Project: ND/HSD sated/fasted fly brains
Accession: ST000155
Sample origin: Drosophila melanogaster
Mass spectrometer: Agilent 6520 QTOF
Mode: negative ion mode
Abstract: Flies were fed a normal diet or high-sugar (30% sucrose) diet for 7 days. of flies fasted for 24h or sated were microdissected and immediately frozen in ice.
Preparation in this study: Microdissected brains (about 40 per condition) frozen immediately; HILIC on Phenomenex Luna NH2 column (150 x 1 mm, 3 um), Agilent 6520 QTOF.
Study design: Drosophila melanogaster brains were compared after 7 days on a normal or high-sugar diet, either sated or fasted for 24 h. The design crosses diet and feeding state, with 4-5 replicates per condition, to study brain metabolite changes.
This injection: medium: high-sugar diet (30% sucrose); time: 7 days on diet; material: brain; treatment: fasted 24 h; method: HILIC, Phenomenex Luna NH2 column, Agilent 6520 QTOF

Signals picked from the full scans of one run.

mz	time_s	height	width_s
281.249	1643	1.5e3	14
442.870	1643	1.3e3	116
693.449	1643	1.1e3	9
260.921	1643	1.1e3	26
780.481	1643	8.4e2	19
933.746	1644	2.0e3	11
413.824	1644	1.3e3	7
825.405	1644	8.0e2	13
494.962	1644	7.0e2	8
774.436	1644	6.9e2	9
455.373	1644	6.4e2	5
669.447	1645	1.2e3	11
176.929	1645	1.1e3	14
177.040	1645	7.4e2	16
366.888	1645	7.2e2	26
671.464	1646	1.8e3	11
929.395	1646	1.2e3	8
784.513	1646	1.1e3	10
801.412	1646	8.5e2	12
174.064	1646	8.0e2	9
314.022	1646	6.4e2	12
933.415	1647	1.8e3	15
931.409	1647	1.3e3	11
827.417	1647	1.3e3	11
291.084	1647	1.1e3	19
775.453	1648	1.3e3	12
644.502	1648	1.2e3	10
786.526	1648	9.6e2	33
176.044	1649	1.2e3	24
859.531	1649	8.8e2	18
782.496	1649	7.6e2	24
673.481	1650	1.6e3	10
339.897	1650	1.0e3	107
227.202	1650	9.2e2	35
293.176	1650	8.2e2	54
699.493	1651	2.0e3	11
213.012	1651	1.4e3	14
829.432	1651	1.2e3	11
1002.919	1651	8.7e2	25
857.496	1652	8.1e2	12
